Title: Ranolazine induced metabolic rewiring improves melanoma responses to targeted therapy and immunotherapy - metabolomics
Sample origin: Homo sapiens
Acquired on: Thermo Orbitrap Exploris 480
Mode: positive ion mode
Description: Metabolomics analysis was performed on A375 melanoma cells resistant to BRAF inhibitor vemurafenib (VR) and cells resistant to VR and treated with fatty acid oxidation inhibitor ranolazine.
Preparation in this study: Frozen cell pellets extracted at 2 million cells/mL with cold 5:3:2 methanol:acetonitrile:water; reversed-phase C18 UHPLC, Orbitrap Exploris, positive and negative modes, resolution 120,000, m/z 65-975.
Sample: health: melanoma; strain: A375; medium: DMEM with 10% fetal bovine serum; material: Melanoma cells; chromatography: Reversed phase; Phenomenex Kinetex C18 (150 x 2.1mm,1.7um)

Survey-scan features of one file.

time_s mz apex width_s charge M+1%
19 95.044 4.7e4 13 - -
20 88.023 6.1e4 7 - -
20 86.060 5.2e4 33 - -
20 270.243 5.1e4 24 - -
20 186.131 4.6e4 30 - -
22 84.028 6.2e4 33 - -
22 171.101 5.2e4 2 - -
22 79.018 6.0e5 32 - -
22 194.115 3.5e5 24 - -
22 99.034 5.0e4 22 - -
23 250.612 5.2e4 21 - -
23 219.174 4.8e4 24 - -
23 300.061 5.2e4 32 - -
24 126.055 5.6e4 32 - -
24 225.911 4.3e4 25 - -
24 97.534 5.4e4 16 - -
24 201.149 4.3e4 30 - -
24 88.023 5.5e4 3 - -
25 236.939 9.3e4 24 - -
25 111.039 5.5e4 18 - -
26 606.920 4.6e4 29 - -
26 115.050 4.7e4 31 - -
26 185.117 4.5e4 13 - -
27 104.542 2.4e5 32 - -
27 99.014 1.9e5 9 - -
27 110.522 8.2e4 2 - -
27 88.023 6.3e4 1 - -
28 110.522 7.3e4 2 - -
29 227.410 7.1e4 2 - -
29 183.988 4.4e4 2 - -
30 179.103 5.3e4 32 - -
30 102.034 5.7e5 33 - -
30 171.101 5.4e4 3 - -
31 110.522 8.1e4 2 - -
31 197.154 4.8e4 30 - -
31 87.044 5.7e4 33 - -
31 88.023 5.2e4 4 - -
32 143.107 6.1e4 36 - -
32 117.102 5.9e4 35 - -
32 173.081 4.4e4 27 - -
32 129.091 5.2e4 33 - -
32 88.023 5.4e4 1 - -
32 90.009 1.7e5 5 - -
32 143.070 5.2e4 31 - -
33 403.250 6.2e4 21 - -
33 186.185 4.3e4 29 - -
34 310.113 5.2e4 28 - -
34 198.001 8.0e4 22 - -
34 94.545 2.7e5 1 - -
34 207.985 1.3e5 19 - -
34 199.029 6.4e4 2 - -
34 102.013 5.7e4 8 - -
34 176.013 2.1e5 28 - -
34 164.084 6.2e4 33 - -
35 100.011 1.2e5 2 - -
35 215.993 1.1e5 2 - -
35 227.945 1.0e5 2 - -
35 91.006 9.7e4 2 - -
35 92.541 7.0e4 2 - -
35 268.264 5.5e4 29 - -
35 185.983 5.4e4 2 - -
35 293.971 4.4e4 2 - -
35 170.041 9.6e4 1 - -
35 149.953 8.6e4 2 - -
35 183.138 7.5e4 34 - -
35 190.979 6.0e4 2 - -
35 111.522 5.2e4 2 - -
35 171.043 5.2e4 1 - -
35 103.543 4.5e4 1 - -
35 74.033 9.7e5 2 - -
35 152.036 9.5e5 2 1 9
35 94.547 8.2e5 2 - -
35 242.000 8.0e5 2 1 20
35 91.542 4.7e5 2 - -
35 169.046 3.9e5 2 - -
35 91.045 3.1e5 2 - -
35 111.010 3.0e5 2 - -
35 72.028 2.9e5 2 - -
35 250.961 2.6e5 2 - -
35 233.618 2.6e5 2 2 26
35 97.053 2.5e5 2 - -
35 124.041 2.4e5 2 - -
35 97.055 2.4e5 2 - -
35 168.051 1.5e5 2 - -
35 75.032 1.5e5 2 - -
35 146.030 1.4e5 2 - -
35 95.546 1.1e5 2 - -
35 103.050 1.0e5 2 - -
35 92.040 9.0e4 2 - -
35 471.208 8.7e4 1 - -
35 109.561 8.7e4 2 - -
35 195.025 7.6e4 2 - -
35 156.014 7.5e4 2 - -
35 218.984 7.3e4 1 - -
35 168.025 7.1e4 2 - -
35 209.934 7.1e4 2 - -
35 218.157 7.1e4 1 - -
35 164.067 7.0e4 1 - -
35 224.121 6.7e4 1 - -
35 254.987 6.4e4 1 - -
35 127.075 6.1e4 2 - -
35 103.561 6.1e4 2 - -
35 101.025 5.9e4 1 - -
35 141.006 5.5e4 2 - -
35 140.056 5.4e4 1 - -
35 174.957 5.0e4 5 - -
35 90.047 4.3e4 1 - -
36 265.016 6.9e5 1 1 25
36 82.014 6.3e5 2 1 11
36 89.545 6.1e5 2 - -
36 97.552 4.6e5 2 - -
36 100.025 3.7e5 2 - -
36 129.020 3.5e5 2 - -
36 84.038 3.1e5 2 - -
36 71.529 3.0e5 2 - -
36 85.045 2.4e5 2 - -
36 103.552 2.1e5 2 - -
36 156.051 2.0e5 2 - -
36 141.051 2.0e5 2 - -
36 242.623 2.0e5 2 2 28
36 103.053 1.9e5 2 - -
36 82.039 1.8e5 2 - -
36 103.055 1.5e5 2 - -
36 255.939 1.2e5 2 - -
36 244.947 1.2e5 2 - -
36 225.987 1.1e5 2 - -
36 224.990 8.4e4 2 - -
36 90.045 7.0e4 2 - -
36 78.037 6.8e4 2 - -
36 102.022 6.7e4 2 - -
36 139.527 6.6e4 1 - -
36 142.035 6.4e4 2 - -
36 270.031 5.8e4 1 - -
36 134.045 5.6e4 2 - -
36 203.007 5.5e4 2 - -
36 92.043 5.1e4 1 - -
36 221.618 5.1e4 1 - -
36 119.086 6.9e5 1 - -
36 71.531 1.1e5 2 - -
36 90.544 7.8e4 2 - -
36 147.113 5.7e5 2 - -
36 156.077 5.0e5 3 - -
36 318.937 3.6e5 1 - -
36 386.925 2.6e5 1 - -
36 590.887 1.4e5 2 - -
36 268.961 1.4e5 1 - -
36 177.996 1.3e5 2 - -
37 304.894 1.8e5 2 - -
37 156.042 1.7e5 3 - -
37 782.851 1.2e5 1 - -
37 288.922 8.9e4 2 - -
37 440.869 7.3e4 1 - -
37 680.869 9.5e5 2 1 28
37 748.857 8.8e5 2 1 28
37 691.866 6.6e5 2 2 45
37 884.832 4.3e5 2 1 34
37 623.879 3.7e5 2 - -
37 828.342 2.3e5 2 2 73
37 589.885 1.9e5 1 - -
37 191.077 1.8e5 2 - -
37 217.105 1.2e5 2 - -
37 220.934 1.1e5 1 - -
37 696.844 1.1e5 1 - -
37 218.186 9.3e4 2 - -
37 631.866 8.7e4 1 - -
37 178.084 7.5e4 2 - -
37 146.165 8.9e5 3 - -
37 759.854 7.6e5 2 1 22
37 725.860 7.3e5 2 1 40
37 816.844 6.6e5 2 1 27
37 793.847 6.5e5 2 1 38
37 657.873 5.5e5 2 1 50
37 827.841 5.1e5 2 1 33
37 140.068 4.0e5 2 - -
37 895.828 3.8e5 1 2 66
37 767.841 3.5e5 2 - -
37 929.822 3.5e5 1 1 28
37 952.819 3.2e5 2 1 26
37 726.362 3.1e5 1 2 95
37 794.349 3.0e5 2 2 82
37 760.355 2.8e5 1 2 61
37 699.854 2.7e5 2 2 59
37 903.816 2.6e5 1 - -
37 869.822 2.1e5 2 - -
37 937.809 2.1e5 1 - -
37 181.084 2.1e5 3 - -
37 72.081 2.0e5 3 - -
37 862.336 1.9e5 1 2 98
37 658.374 1.8e5 1 - -
37 122.058 1.8e5 2 - -
37 665.860 1.7e5 2 - -
37 424.894 1.4e5 2 - -
37 628.856 1.3e5 2 - -
37 356.905 1.2e5 1 - -
37 288.918 1.1e5 2 - -
37 492.882 1.1e5 1 - -
37 173.078 1.0e5 2 - -
37 964.317 1.0e5 1 - -
37 836.330 9.7e4 1 - -
37 855.314 8.7e4 1 - -
